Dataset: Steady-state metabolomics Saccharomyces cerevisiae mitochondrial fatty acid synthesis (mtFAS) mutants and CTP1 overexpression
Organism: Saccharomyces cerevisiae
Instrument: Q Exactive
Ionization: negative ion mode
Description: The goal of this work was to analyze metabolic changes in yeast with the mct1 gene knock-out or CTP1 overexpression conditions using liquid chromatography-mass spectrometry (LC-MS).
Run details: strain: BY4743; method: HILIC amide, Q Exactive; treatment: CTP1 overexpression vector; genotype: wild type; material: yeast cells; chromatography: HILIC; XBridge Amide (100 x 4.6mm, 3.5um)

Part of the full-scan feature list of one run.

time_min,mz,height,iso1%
5.70,107.037,5.0e7,4
5.70,131.037,4.5e7,6
5.70,83.025,4.0e7,4
5.70,145.052,3.9e7,8
5.70,121.052,3.0e7,-
5.70,157.052,2.9e7,11
5.70,107.045,2.5e7,3
5.72,83.025,3.9e7,-
5.74,134.895,2.4e7,-
5.75,92.026,2.8e7,-
5.79,83.025,3.0e7,-
5.79,120.057,3.1e7,8
5.79,171.068,2.6e7,-
5.81,132.057,3.6e7,-
5.81,83.025,3.3e7,-
5.81,91.030,3.2e7,6
5.82,83.025,2.8e7,-
5.87,83.025,2.4e7,5
5.88,450.263,1.1e8,24
6.03,96.960,3.5e7,-
6.04,134.895,2.3e7,-
6.04,494.253,2.4e7,24
6.06,571.289,4.0e7,29
6.06,569.274,2.5e7,27
6.09,571.289,3.1e7,27
6.18,111.020,2.2e7,4
6.21,111.020,3.6e7,4
6.21,155.010,2.2e7,5
6.26,111.020,1.2e8,4
6.26,254.935,2.4e7,-
6.26,155.010,8.1e7,6
6.33,111.020,5.8e7,4
6.33,155.010,3.4e7,6
6.49,267.073,4.1e7,11
6.61,188.093,3.6e7,9
6.70,218.103,2.6e7,10
6.79,164.072,2.6e8,10
6.79,203.083,1.5e8,12
6.79,147.045,4.1e7,9
6.82,203.083,1.5e8,12
6.85,147.045,5.9e7,9
6.85,164.072,5.6e8,10
6.85,203.083,3.1e8,12
6.85,134.895,3.2e7,-
6.88,157.025,4.1e8,-
6.88,164.072,3.2e8,-
6.88,113.036,2.7e8,-
6.88,203.083,1.6e8,-
6.88,130.088,8.8e7,6
6.91,113.036,5.8e8,4
6.91,157.026,3.6e8,-
6.91,256.951,8.9e7,-
6.91,238.940,2.9e7,-
6.91,164.072,3.1e8,10
6.91,203.083,2.2e8,13
6.91,147.045,6.0e7,9
6.93,130.088,8.6e8,6
6.93,157.026,5.1e8,5
6.94,128.036,1.5e8,-
6.94,256.951,3.0e7,-
6.95,199.038,3.2e7,-
6.97,147.045,2.6e7,10
6.97,130.088,1.4e9,-
6.97,128.036,4.2e8,-
6.97,157.026,1.3e8,-
6.97,164.072,1.2e8,10
6.98,203.083,8.2e7,12
6.99,199.038,1.1e8,5
6.99,157.025,5.2e8,5
6.99,113.036,4.4e8,4
6.99,128.039,5.8e7,3
6.99,129.039,4.0e7,2
6.99,256.951,3.7e7,-
6.99,111.020,3.1e7,-
7.00,131.091,9.1e7,2
7.00,158.082,3.0e7,9
7.03,130.088,1.3e9,-
7.03,128.036,2.5e8,-
7.03,113.036,2.0e8,4
7.03,111.020,7.4e7,-
7.03,157.026,6.8e7,-
7.07,130.087,1.4e9,-
7.07,128.036,2.0e8,6
7.07,113.036,1.0e8,-
7.07,157.025,4.4e7,-
7.07,111.020,3.6e7,-
7.09,128.036,2.2e8,6
7.09,113.036,1.0e8,5
7.09,157.026,3.9e7,-
7.09,116.929,3.8e7,-
7.09,111.020,3.2e7,-
7.09,131.091,9.2e7,3
7.09,158.082,3.6e7,7
7.13,130.090,8.0e7,6
7.13,158.082,2.4e7,7
7.14,128.036,2.1e8,6
7.14,227.961,3.8e7,-
7.14,157.026,3.7e7,7
7.14,113.036,3.1e7,4
7.15,130.090,6.4e7,-
7.17,134.895,4.1e7,-
7.25,134.895,2.5e7,-
7.25,227.961,2.3e7,-
7.26,130.088,7.0e8,-
7.34,130.088,8.6e8,5
7.34,128.036,2.9e8,6
7.34,227.961,5.0e7,-
7.34,134.895,3.2e7,-
7.37,227.961,4.2e7,-
7.37,134.895,2.8e7,-
7.45,113.036,3.7e7,-
7.45,157.026,2.8e7,6
7.48,227.961,3.8e7,2
7.48,134.895,3.3e7,1
7.48,231.099,2.5e7,11
7.54,164.072,3.4e7,9
7.56,227.961,4.7e7,-
7.56,134.895,2.9e7,1
7.59,148.044,1.0e8,-
7.60,128.036,3.7e8,5
7.60,227.961,4.4e7,2
7.64,128.039,2.4e7,5
7.90,199.038,2.2e7,5
7.99,180.067,6.3e8,-
7.99,164.072,4.7e7,10
8.00,399.096,3.0e7,-
8.01,181.070,6.0e7,-
8.03,116.072,2.6e8,-
8.04,180.071,2.2e7,-
8.12,116.072,4.1e8,-
8.12,130.088,3.3e8,-
8.14,131.091,2.6e7,-
8.16,175.061,6.1e7,7
8.17,585.288,4.1e7,27
8.17,196.073,3.1e7,9
8.18,89.025,3.6e7,-
8.20,292.140,2.6e8,14
8.20,89.025,6.0e7,-
8.20,101.025,5.9e7,-
8.20,71.014,3.0e7,-
8.23,89.025,8.8e7,-
8.25,130.088,1.6e9,6
8.25,116.929,5.4e7,-
8.25,172.098,3.8e7,-
8.27,202.109,2.9e8,10
8.27,214.109,4.1e7,11
8.27,278.124,3.1e7,16
8.27,85.030,2.8e7,-
8.28,244.119,5.3e7,14
8.28,158.082,3.6e7,9
8.28,232.119,2.8e7,-
8.29,148.044,2.4e8,4
8.29,89.025,1.2e8,-
8.29,262.075,3.0e7,15
8.29,219.099,2.8e7,10
8.29,116.929,3.6e7,-
8.29,241.012,3.4e7,9
8.30,220.065,1.1e8,9
8.30,310.097,1.0e8,-
8.30,360.130,4.9e7,-
8.31,71.014,8.8e7,-
8.34,215.033,7.6e7,6
8.34,173.093,4.1e7,-
8.34,85.030,3.9e7,-
8.34,253.131,3.1e7,-
8.37,89.025,1.1e8,-
8.37,87.009,3.3e7,-
8.38,89.025,1.6e8,-
8.38,71.014,9.9e7,-
8.40,85.030,6.5e7,-
8.40,130.091,5.3e7,-
8.40,164.072,4.4e7,12
8.40,131.035,2.5e7,-
8.40,95.014,2.4e7,-
8.40,128.036,2.3e7,-
8.41,71.014,9.9e7,-
8.41,333.130,1.9e8,14
8.41,215.033,5.7e7,-
8.45,71.014,1.1e8,-
8.45,116.929,3.6e7,-
8.46,89.025,2.1e8,-
8.46,71.014,1.2e8,-
8.46,119.035,7.1e7,-
8.46,85.030,5.4e7,-
8.47,180.067,3.1e8,9
8.47,252.088,8.9e7,14
8.47,342.119,8.6e7,17
8.48,71.014,1.1e8,-
8.48,195.051,2.9e7,-
8.48,193.035,2.8e7,-
8.49,85.030,6.1e7,-
8.50,179.056,1.7e8,7
8.50,114.056,1.0e8,6
8.50,119.035,7.2e7,-
8.50,87.009,3.2e7,-
8.50,294.119,2.7e7,-
8.50,131.035,2.7e7,-
8.50,131.091,2.5e7,-
8.51,89.025,2.1e8,1
8.51,71.014,1.2e8,-
8.52,367.105,5.8e7,-
8.52,289.069,2.2e7,-
8.52,229.048,3.1e8,7
8.53,193.035,2.7e7,5
8.54,195.051,3.0e7,8
8.55,71.014,1.2e8,-
8.57,195.051,2.6e7,-
8.57,193.035,2.6e7,-
8.58,87.009,3.9e7,-
8.60,95.014,2.3e7,-
8.61,71.014,1.2e8,-
8.62,101.025,1.7e8,-
8.62,71.014,1.3e8,-
8.62,85.030,7.4e7,-
8.62,87.009,4.4e7,-
8.62,131.035,2.8e7,-
8.62,195.051,2.4e7,-
8.62,205.083,2.4e7,-
8.63,85.030,5.8e7,-
8.64,89.025,1.8e8,-
8.65,180.067,1.1e8,-
8.65,164.072,2.7e7,-
8.67,71.014,1.2e8,-
8.67,174.077,3.3e7,8
8.69,101.025,2.5e8,4
8.69,113.025,2.1e8,5
8.69,71.014,1.5e8,4
8.69,89.026,8.7e7,1
8.69,85.030,8.1e7,-
8.69,143.035,7.4e7,7
8.69,95.014,3.2e7,5
8.72,188.093,1.2e8,9
8.72,278.124,9.2e7,-
8.72,117.075,3.2e7,8
8.72,145.014,2.7e7,-
8.73,95.014,2.3e7,-
8.75,195.051,4.4e7,6
8.76,116.072,6.0e8,-
8.76,71.014,1.1e8,-
8.76,85.030,5.8e7,5
8.76,95.014,2.3e7,-
8.76,161.046,6.6e7,-
8.76,351.141,4.7e7,-
8.79,367.105,5.2e7,-
8.79,87.009,2.7e7,-
8.79,71.014,1.1e8,-
8.79,215.033,4.7e7,-
8.80,85.030,5.0e7,-
8.80,424.146,2.5e7,19
8.81,101.026,3.4e7,-
8.82,131.035,2.2e7,-
8.84,89.025,1.1e8,-
8.85,131.046,3.2e7,-
8.90,85.030,3.7e7,-
8.90,116.072,2.8e8,-
8.90,130.088,1.4e8,6
8.90,113.025,8.9e7,5
8.90,116.929,3.7e7,-
8.90,215.033,3.3e7,-
8.90,87.009,2.5e7,-
8.90,180.067,2.3e7,-
8.90,89.025,7.8e7,-
8.90,101.025,6.2e7,6
8.90,71.014,5.2e7,-
8.91,85.030,2.6e7,-
8.93,89.025,6.3e7,-
8.95,85.030,2.6e7,-
8.98,89.025,6.1e7,-
9.00,101.025,6.6e7,-
9.00,71.014,4.7e7,-
9.02,290.088,7.8e7,-
9.02,200.057,3.4e7,10
9.10,89.025,5.1e7,-
9.11,117.020,4.1e7,-
9.11,200.057,2.2e7,-
9.12,89.025,4.7e7,-
9.16,71.014,3.4e7,-
9.19,178.051,4.2e7,-
9.19,334.070,3.0e7,14
9.21,71.014,2.9e7,-
9.26,71.014,2.5e7,-
9.28,89.025,3.7e7,0
9.28,290.088,1.0e8,12
9.29,71.014,2.2e7,-
9.30,89.025,4.1e7,-
9.33,71.014,2.7e7,-
9.37,89.025,3.7e7,-
9.42,117.020,5.6e7,4
9.58,89.025,2.8e7,-
9.67,89.025,2.6e7,-
9.68,117.020,3.0e7,-
9.73,89.025,2.7e7,-
9.74,187.109,9.0e7,-
9.74,195.051,5.8e7,-
9.78,298.093,3.0e7,15
9.78,178.051,9.8e7,-
9.79,334.070,4.0e7,14
9.93,361.089,3.3e7,13
9.93,175.061,2.6e7,-
10.00,280.104,3.4e7,10
10.00,175.061,2.6e7,8
10.00,190.072,2.5e7,9
10.05,118.051,2.4e8,-
10.07,280.104,3.3e7,-
10.09,118.051,2.3e8,4
10.09,74.025,2.9e7,3
10.16,280.104,4.1e7,11
10.16,190.072,2.8e7,-
10.18,101.025,2.2e7,-
10.57,74.025,3.4e7,-
10.60,74.025,2.7e7,-
10.61,74.025,3.4e7,-
10.63,133.015,8.5e7,5
10.63,115.004,2.7e7,4
10.66,133.015,1.8e8,4
10.66,115.004,5.3e7,5
10.66,175.061,2.3e7,7
10.73,128.036,2.6e7,-
10.76,128.036,6.9e7,-
10.78,133.015,1.3e8,-
10.78,115.004,3.8e7,-
10.78,280.104,3.2e7,12
10.83,146.046,5.2e8,-
10.83,190.072,2.2e7,-
10.86,145.062,4.8e7,-
10.86,147.049,3.0e7,13
10.88,133.015,9.7e7,5
10.88,115.004,3.0e7,-
10.95,146.046,1.1e9,-
10.97,145.062,8.2e7,-
11.00,129.039,3.0e7,-
11.02,128.036,5.4e8,-
11.02,102.056,2.2e8,0
11.02,147.049,6.9e7,2
11.02,118.051,2.7e7,-
11.06,306.076,3.3e7,12
11.08,133.015,6.0e7,-
11.09,132.030,3.7e8,-
11.11,104.036,6.0e7,4
11.11,115.004,5.3e7,-
11.11,132.034,5.1e7,-
11.11,131.046,4.5e7,4
11.11,113.036,2.2e7,4
11.14,132.033,7.6e7,-
11.15,131.046,4.2e7,5
11.15,133.014,3.6e7,-
11.17,132.033,6.2e7,-
11.18,115.004,7.1e7,5
11.23,132.030,9.6e8,4
11.23,114.020,3.1e7,-
11.25,132.030,1.0e9,4
11.25,104.036,3.4e7,-
11.25,114.020,3.0e7,-
11.27,131.046,2.5e7,-
11.31,132.033,7.9e7,-
11.34,132.030,1.0e9,-
11.34,175.036,2.6e8,6
11.36,175.036,2.8e8,6
11.36,132.033,7.6e7,3
11.41,132.030,6.7e8,-
11.43,242.080,2.7e7,8
11.46,308.099,1.1e8,13
11.46,290.088,2.7e7,13
11.68,154.062,1.6e8,6
11.78,340.125,4.0e7,14
11.78,156.991,3.4e7,5
11.78,250.093,3.2e7,20
11.78,142.051,2.4e7,6
11.81,96.960,1.6e8,-
11.84,132.031,7.8e7,4
11.87,96.960,8.1e8,-
11.89,96.960,9.0e8,-
11.91,96.963,3.7e7,3
11.97,96.960,1.3e9,0
11.97,179.056,3.8e7,-
11.99,96.960,1.4e9,0
12.01,98.956,5.7e7,-
12.03,194.928,1.1e8,-
12.04,96.960,1.6e9,-
12.04,98.956,6.1e7,-
12.07,96.960,1.7e9,-
12.10,96.961,1.7e9,0
12.10,308.795,3.5e7,-
12.11,96.960,1.8e9,-
12.12,406.762,2.8e7,-
12.12,96.960,1.8e9,-
12.14,96.961,1.8e9,-
12.15,98.956,7.1e7,-
12.16,96.960,2.0e9,-
12.17,232.883,2.8e8,-
12.17,234.880,2.4e7,-
12.18,504.730,5.9e7,4
12.18,640.653,4.0e7,6
12.19,96.960,2.0e9,-
12.20,368.806,4.2e7,3
12.20,506.727,2.2e7,-
12.23,96.960,2.2e9,0
12.24,96.960,2.2e9,0
12.26,194.928,2.1e8,-
12.27,96.960,2.3e9,-
